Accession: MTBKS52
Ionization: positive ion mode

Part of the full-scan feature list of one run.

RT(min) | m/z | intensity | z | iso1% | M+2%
17.72 | 582.860 | 1.6e1 | - | - | -
17.72 | 688.664 | 6.8e1 | - | - | -
17.72 | 510.502 | 6.5e1 | - | - | -
17.72 | 605.573 | 6.3e1 | - | - | -
17.72 | 597.610 | 4.9e1 | - | - | -
17.72 | 671.621 | 3.7e1 | - | - | -
17.72 | 571.483 | 3.2e1 | - | - | -
17.72 | 584.621 | 3.2e1 | - | - | -
17.72 | 641.588 | 2.9e1 | - | - | -
17.72 | 513.512 | 2.7e1 | - | - | -
17.72 | 454.435 | 2.0e1 | - | - | -
17.73 | 633.612 | 5.6e1 | - | - | -
17.73 | 591.555 | 5.5e1 | - | - | -
17.73 | 692.695 | 5.2e1 | - | - | -
17.73 | 741.862 | 4.4e1 | - | - | -
17.73 | 673.889 | 4.4e1 | - | - | -
17.73 | 587.529 | 3.9e1 | - | - | -
17.73 | 938.755 | 3.9e1 | - | - | -
17.73 | 521.487 | 3.3e1 | - | - | -
17.73 | 105.956 | 2.9e1 | - | - | -
17.73 | 505.446 | 2.6e1 | - | - | -
17.73 | 713.682 | 2.2e1 | - | - | -
17.73 | 504.448 | 2.2e1 | - | - | -
17.74 | 666.676 | 5.9e1 | - | - | -
17.74 | 690.679 | 5.8e1 | 1 | 56 | -
17.74 | 649.633 | 5.6e1 | - | - | -
17.74 | 684.636 | 3.9e1 | 1 | 50 | -
17.74 | 589.536 | 3.6e1 | - | - | -
17.74 | 518.467 | 3.0e1 | - | - | -
17.74 | 509.493 | 2.6e1 | - | - | -
17.74 | 735.800 | 2.1e1 | - | - | -
17.74 | 338.338 | 2.1e1 | - | - | -
17.74 | 476.417 | 2.0e1 | - | - | -
17.74 | 721.725 | 1.4e1 | - | - | -
17.75 | 565.540 | 6.2e1 | - | - | -
17.75 | 537.511 | 5.8e1 | - | - | -
17.75 | 586.534 | 5.7e1 | - | - | -
17.75 | 623.634 | 5.0e1 | - | - | -
17.75 | 577.546 | 5.0e1 | - | - | -
17.75 | 702.686 | 4.4e1 | - | - | -
17.75 | 809.870 | 4.3e1 | - | - | -
17.75 | 523.502 | 3.8e1 | - | - | -
17.75 | 468.448 | 3.1e1 | - | - | -
17.75 | 484.490 | 2.9e1 | - | - | -
17.75 | 447.908 | 2.5e1 | - | - | -
17.75 | 480.438 | 2.5e1 | - | - | -
17.75 | 669.617 | 2.4e1 | - | - | -
17.76 | 619.597 | 6.2e1 | - | - | -
17.76 | 658.631 | 5.8e1 | - | - | -
17.76 | 716.696 | 5.3e1 | - | - | -
17.76 | 647.624 | 5.3e1 | - | - | -
17.76 | 570.594 | 4.0e1 | - | - | -
17.76 | 657.595 | 3.2e1 | - | - | -
17.76 | 726.700 | 2.2e1 | - | - | -
17.77 | 690.681 | 6.5e1 | 1 | 49 | -
17.77 | 678.680 | 6.3e1 | - | - | -
17.77 | 631.586 | 5.5e1 | - | - | -
17.77 | 656.606 | 5.1e1 | - | - | -
17.77 | 482.467 | 3.9e1 | - | - | -
17.77 | 639.650 | 3.6e1 | - | - | -
17.77 | 557.486 | 3.6e1 | - | - | -
17.77 | 542.554 | 3.3e1 | - | - | -
17.77 | 696.621 | 3.1e1 | - | - | -
17.77 | 517.435 | 1.8e1 | - | - | -
17.78 | 595.586 | 6.5e1 | - | - | -
17.78 | 635.630 | 6.0e1 | - | - | -
17.78 | 520.482 | 5.5e1 | - | - | -
17.78 | 494.465 | 4.9e1 | - | - | -
17.78 | 659.632 | 4.1e1 | - | - | -
17.78 | 493.455 | 2.4e1 | - | - | -
17.78 | 503.429 | 1.6e1 | - | - | -
17.78 | 643.592 | 3.7e1 | - | - | -
17.80 | 651.661 | 4.3e1 | - | - | -
17.81 | 527.847 | 5.7e1 | - | - | -
17.81 | 487.808 | 5.5e1 | - | - | -
17.81 | 665.667 | 4.8e1 | - | - | -
17.81 | 640.661 | 4.6e1 | - | - | -
17.82 | 121.959 | 6.7e1 | - | - | -
17.82 | 103.506 | 5.4e1 | - | - | -
17.83 | 375.792 | 5.8e1 | - | - | -
17.83 | 422.798 | 5.0e1 | - | - | -
17.83 | 282.906 | 6.8e1 | - | - | -
17.83 | 165.985 | 6.0e1 | - | - | -
17.83 | 124.957 | 4.2e1 | - | - | -
17.83 | 158.002 | 2.8e1 | - | - | -
17.84 | 126.967 | 6.8e1 | - | - | -
17.84 | 163.989 | 5.6e1 | - | - | -
17.84 | 492.722 | 3.0e1 | - | - | -
17.86 | 257.888 | 2.3e1 | - | - | -
17.86 | 121.962 | 1.8e1 | - | - | -
17.87 | 145.930 | 4.1e1 | - | - | -
17.87 | 155.981 | 3.3e1 | - | - | -
17.87 | 131.968 | 1.8e1 | - | - | -
17.88 | 171.991 | 6.3e1 | - | - | -
17.88 | 213.890 | 5.2e1 | - | - | -
17.88 | 239.890 | 3.8e1 | - | - | -
17.88 | 523.701 | 1.4e1 | - | - | -
17.89 | 277.857 | 3.9e1 | - | - | -
17.90 | 129.957 | 3.0e1 | - | - | -
17.91 | 320.872 | 4.6e1 | - | - | -
17.91 | 512.815 | 3.8e1 | - | - | -
17.91 | 201.973 | 3.4e1 | - | - | -
17.91 | 127.456 | 2.1e1 | - | - | -
17.92 | 169.975 | 6.0e1 | - | - | -
17.92 | 156.965 | 5.5e1 | - | - | -
17.92 | 453.788 | 5.5e1 | - | - | -
17.92 | 151.952 | 2.6e1 | - | - | -
17.92 | 525.707 | 2.4e1 | - | - | -
17.92 | 493.714 | 1.4e1 | - | - | -
17.93 | 110.520 | 5.1e1 | - | - | -
17.93 | 260.875 | 3.4e1 | - | - | -
17.93 | 318.788 | 2.5e1 | - | - | -
17.94 | 117.937 | 3.3e1 | - | - | -
17.94 | 238.369 | 1.6e1 | - | - | -
17.94 | 195.991 | 1.2e1 | - | - | -
17.94 | 149.956 | 6.7e1 | - | - | -
17.95 | 109.019 | 2.4e1 | - | - | -
17.95 | 134.471 | 1.6e1 | - | - | -
17.95 | 208.928 | 1.3e1 | - | - | -
17.95 | 132.971 | 1.1e1 | - | - | -
17.96 | 410.770 | 4.7e1 | - | - | -
17.96 | 453.780 | 2.5e1 | - | - | -
17.96 | 457.769 | 1.9e1 | - | - | -
17.96 | 573.673 | 1.4e1 | - | - | -
17.97 | 293.849 | 6.2e1 | - | - | -
17.97 | 210.923 | 5.1e1 | - | - | -
17.97 | 350.869 | 3.5e1 | - | - | -
17.97 | 125.468 | 2.8e1 | - | - | -
17.97 | 387.831 | 2.1e1 | - | - | -
17.97 | 185.915 | 1.9e1 | - | - | -
17.97 | 652.639 | 1.7e1 | - | - | -
17.98 | 338.845 | 6.1e1 | - | - | -
17.98 | 133.973 | 2.3e1 | - | - | -
17.98 | 607.649 | 2.2e1 | - | - | -
17.98 | 308.857 | 1.5e1 | - | - | -
17.98 | 574.677 | 1.4e1 | - | - | -
17.98 | 507.724 | 1.2e1 | - | - | -
17.99 | 385.826 | 6.4e1 | - | - | -
17.99 | 133.970 | 2.3e1 | - | - | -
18.00 | 310.848 | 6.0e1 | - | - | -
18.00 | 136.461 | 1.8e1 | - | - | -
18.00 | 225.898 | 1.7e1 | - | - | -
18.00 | 173.954 | 1.4e1 | - | - | -
18.00 | 386.830 | 4.8e1 | - | - | -
18.00 | 153.948 | 2.4e1 | - | - | -
18.00 | 195.917 | 1.7e1 | - | - | -
18.00 | 117.960 | 1.7e1 | - | - | -
18.00 | 145.983 | 1.3e1 | - | - | -
18.00 | 569.696 | 1.2e1 | - | - | -
18.01 | 503.749 | 2.9e1 | - | - | -
18.01 | 151.949 | 2.1e1 | - | - | -
18.01 | 339.834 | 1.8e1 | - | - | -
18.01 | 383.808 | 1.5e1 | - | - | -
18.01 | 164.452 | 1.1e1 | - | - | -
18.02 | 149.952 | 3.7e1 | - | - | -
18.02 | 336.858 | 2.8e1 | - | - | -
18.02 | 194.922 | 1.7e1 | - | - | -
18.02 | 527.695 | 1.7e1 | - | - | -
18.02 | 241.387 | 1.4e1 | - | - | -
18.03 | 338.841 | 5.7e1 | - | - | -
18.03 | 415.755 | 3.6e1 | - | - | -
18.03 | 131.934 | 2.4e1 | - | - | -
18.04 | 305.867 | 5.7e1 | - | - | -
18.04 | 291.846 | 1.8e1 | - | - | -
18.05 | 144.982 | 4.0e1 | - | - | -
18.05 | 139.986 | 3.7e1 | - | - | -
18.05 | 206.429 | 1.8e1 | - | - | -
18.05 | 126.964 | 2.9e1 | - | - | -
18.05 | 185.916 | 2.0e1 | - | - | -
18.05 | 492.717 | 1.8e1 | - | - | -
18.06 | 199.993 | 1.3e1 | - | - | -
18.07 | 293.845 | 6.7e1 | - | - | -
18.07 | 153.944 | 2.3e1 | - | - | -
18.08 | 408.787 | 4.2e1 | - | - | -
18.08 | 241.882 | 3.0e1 | - | - | -
18.08 | 131.925 | 2.2e1 | - | - | -
18.09 | 236.941 | 3.1e1 | - | - | -
18.10 | 115.968 | 5.2e1 | - | - | -
18.10 | 112.958 | 4.7e1 | - | - | -
18.10 | 363.791 | 3.8e1 | - | - | -
18.11 | 275.892 | 3.4e1 | - | - | -
18.11 | 256.889 | 2.8e1 | - | - | -
18.11 | 131.971 | 2.7e1 | - | - | -
18.11 | 386.827 | 2.7e1 | - | - | -
18.12 | 276.895 | 3.1e1 | - | - | -
18.12 | 285.892 | 1.7e1 | - | - | -
18.12 | 151.944 | 1.4e1 | - | - | -
18.13 | 156.964 | 1.5e1 | - | - | -
18.13 | 361.806 | 1.2e1 | - | - | -
18.13 | 136.458 | 1.1e1 | - | - | -
18.14 | 195.916 | 1.4e1 | - | - | -
18.14 | 194.923 | 1.4e1 | - | - | -
18.16 | 140.956 | 2.6e1 | - | - | -
18.17 | 303.887 | 2.3e1 | - | - | -
18.17 | 294.850 | 1.4e1 | - | - | -
18.18 | 144.937 | 1.9e1 | - | - | -
18.18 | 153.941 | 1.7e1 | - | - | -
18.18 | 125.964 | 1.2e1 | - | - | -
18.20 | 115.966 | 3.7e1 | - | - | -
18.20 | 310.850 | 3.6e1 | - | - | -
